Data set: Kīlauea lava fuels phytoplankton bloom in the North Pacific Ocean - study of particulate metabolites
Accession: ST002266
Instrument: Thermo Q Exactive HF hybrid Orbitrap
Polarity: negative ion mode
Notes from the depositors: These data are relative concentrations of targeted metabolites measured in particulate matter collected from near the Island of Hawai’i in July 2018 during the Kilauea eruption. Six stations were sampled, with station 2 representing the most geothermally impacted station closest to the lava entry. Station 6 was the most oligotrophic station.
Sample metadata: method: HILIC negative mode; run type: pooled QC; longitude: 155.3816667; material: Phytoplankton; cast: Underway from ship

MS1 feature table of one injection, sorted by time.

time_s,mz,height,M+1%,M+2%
751,61.036,1.5e5,-,-
753,114.935,2.7e5,-,-
753,61.002,1.8e5,-,-
753,256.236,9.8e4,-,-
753,137.940,9.0e4,-,-
753,212.834,6.5e4,-,-
754,61.115,3.0e5,-,-
754,78.958,1.6e5,-,-
755,429.126,2.9e5,-,-
756,172.010,1.3e5,-,-
756,171.138,9.8e4,-,-
756,60.977,8.8e4,-,-
756,88.039,7.3e4,-,-
757,114.935,2.8e5,-,-
757,326.876,5.2e4,-,-
758,237.062,1.3e5,-,-
759,61.010,1.2e5,-,-
759,228.070,8.3e4,-,-
760,103.039,9.0e4,-,-
760,207.953,8.2e4,-,-
760,135.982,6.9e4,-,-
763,132.056,3.2e5,-,-
763,92.024,1.7e5,-,-
763,121.051,1.4e5,-,-
763,227.742,1.3e5,-,-
763,111.019,1.0e5,-,-
763,98.024,1.0e5,-,-
763,263.912,8.8e4,-,-
764,214.081,3.3e5,-,-
764,310.898,7.9e4,-,-
765,75.008,1.5e5,-,-
765,61.005,9.7e4,-,-
765,348.881,7.6e4,-,-
766,60.869,3.3e5,-,-
766,60.967,1.1e5,-,-
766,84.008,7.7e4,-,-
766,93.960,7.7e4,-,-
768,61.017,1.8e5,-,-
768,157.997,7.5e4,-,-
769,114.935,2.9e5,-,-
769,94.963,1.2e5,-,-
769,148.112,9.3e4,-,-
769,110.984,7.8e4,-,-
771,127.896,1.8e5,-,-
771,138.019,8.6e4,-,-
771,284.268,8.0e4,-,-
772,60.974,8.0e4,-,-
772,61.010,1.2e5,-,-
772,170.996,6.7e4,-,-
772,85.028,6.3e4,-,-
773,206.163,5.7e4,-,-
775,114.935,3.3e5,-,-
775,164.939,8.5e4,-,-
775,135.982,7.5e4,-,-
776,190.918,1.1e5,-,-
776,178.815,1.0e5,-,-
776,146.045,8.6e4,-,-
776,89.023,6.6e4,-,-
778,152.947,9.3e4,-,-
779,191.975,2.0e5,-,-
780,120.037,6.9e4,-,-
780,172.976,5.9e4,-,-
782,214.080,2.6e5,-,-
782,60.974,1.3e5,-,-
782,270.066,9.6e4,-,-
782,161.979,6.1e4,-,-
783,60.967,1.5e5,-,-
783,102.026,9.5e4,-,-
784,60.947,1.5e5,-,-
784,61.009,1.2e5,-,-
784,134.864,2.6e5,-,-
784,132.056,2.2e5,-,-
784,149.962,1.3e5,-,-
785,147.029,1.3e5,-,-
785,606.075,1.0e5,-,-
785,199.170,6.6e4,-,-
785,190.918,6.6e4,-,-
786,421.076,1.6e5,-,-
786,61.036,1.1e5,-,-
786,89.023,8.4e4,-,-
786,120.954,6.9e4,-,-
786,170.996,5.9e4,-,-
787,140.965,9.8e4,-,-
788,222.930,1.1e5,-,-
788,228.070,8.2e4,-,-
789,164.939,8.5e4,-,-
790,227.741,1.2e5,-,-
790,135.982,6.6e4,-,-
791,60.869,2.4e5,-,-
792,323.029,1.8e5,-,-
792,256.237,9.3e4,-,-
792,111.019,7.9e4,-,-
793,101.023,1.1e5,-,-
793,251.423,4.8e4,-,-
794,61.027,2.0e5,-,-
794,145.013,9.1e4,-,-
794,146.045,5.7e4,-,-
795,84.008,1.0e5,-,-
796,112.985,5.2e4,-,-
797,194.905,2.6e5,-,-
797,60.947,1.9e5,-,-
797,161.045,1.1e5,-,-
798,60.869,3.3e5,-,-
798,219.036,1.3e5,-,-
798,133.017,1.1e5,-,-
798,199.170,8.0e4,-,-
799,210.059,1.9e5,-,-
799,104.985,1.2e5,-,-
799,129.091,1.1e5,-,-
799,212.872,7.1e4,-,-
800,117.928,8.3e4,-,-
800,85.028,6.1e4,-,-
800,211.282,5.2e4,-,-
801,284.268,7.0e4,-,-
801,162.976,6.7e4,-,-
802,170.996,6.8e4,-,-
802,193.973,5.8e4,-,-
803,60.967,1.5e5,-,-
804,208.950,1.2e5,-,-
804,223.798,7.3e4,-,-
805,351.042,7.9e4,-,-
807,190.918,7.2e4,-,-
808,87.044,2.0e5,-,-
808,156.000,2.0e5,-,-
808,60.979,1.2e5,-,-
808,312.897,5.9e4,-,-
809,102.055,5.1e4,-,-
813,284.268,8.8e4,-,-
814,192.972,2.5e5,-,-
815,351.041,7.0e4,-,-
816,214.833,1.1e5,-,-
816,60.974,9.5e4,-,-
817,60.947,2.0e5,-,-
817,61.036,1.6e5,-,-
818,61.027,1.8e5,-,-
818,270.066,1.1e5,-,-
818,117.018,5.7e4,-,-
820,61.010,9.9e4,-,-
820,60.957,2.1e5,-,-
821,176.956,1.3e5,-,-
821,212.873,9.3e4,-,-
821,258.911,7.5e4,-,-
821,138.019,7.4e4,-,-
822,135.982,8.7e4,-,-
823,214.081,3.2e5,-,-
823,228.070,1.2e5,-,-
823,130.983,9.5e4,-,-
823,312.897,6.1e4,-,-
824,92.049,1.9e5,-,-
824,61.009,1.0e5,-,-
824,157.012,7.7e4,-,-
825,283.637,9.0e4,-,-
825,211.282,6.4e4,-,-
826,150.959,1.4e5,-,-
827,103.003,2.2e5,-,-
827,91.021,1.8e5,-,-
827,101.060,1.6e5,-,-
827,61.004,1.3e5,-,-
827,190.918,7.5e4,-,-
828,117.018,7.9e4,-,-
828,170.996,7.5e4,-,-
828,195.947,6.3e4,-,-
829,61.036,8.2e4,-,-
829,76.997,5.6e4,-,-
830,60.957,2.1e5,-,-
830,115.003,1.3e5,-,-
830,227.742,1.1e5,-,-
830,98.024,7.2e4,-,-
831,207.953,1.1e5,-,-
831,60.974,1.0e5,-,-
832,109.040,3.2e5,-,-
832,107.035,3.1e5,-,-
832,91.029,1.8e5,-,-
832,132.056,1.3e5,-,-
832,283.630,8.7e4,-,-
833,138.019,7.8e4,-,-
834,114.935,3.3e5,-,-
834,60.869,3.1e5,-,-
834,60.967,1.8e5,-,-
834,130.983,7.8e4,-,-
835,160.979,1.9e5,-,-
835,60.974,1.1e5,-,-
835,263.912,8.5e4,-,-
835,148.112,6.6e4,-,-
836,61.004,1.1e5,-,-
836,121.043,6.2e4,-,-
839,295.067,2.4e5,-,-
840,61.002,2.2e5,-,-
840,61.027,1.8e5,-,-
840,60.966,1.8e5,-,-
840,61.036,1.6e5,-,-
840,135.982,9.5e4,-,-
840,256.236,8.4e4,-,-
840,103.039,6.9e4,-,-
842,166.952,8.9e4,-,-
842,150.950,8.9e4,-,-
842,199.170,8.6e4,-,-
843,227.738,1.3e5,-,-
843,117.928,6.3e4,-,-
844,230.955,5.1e4,-,-
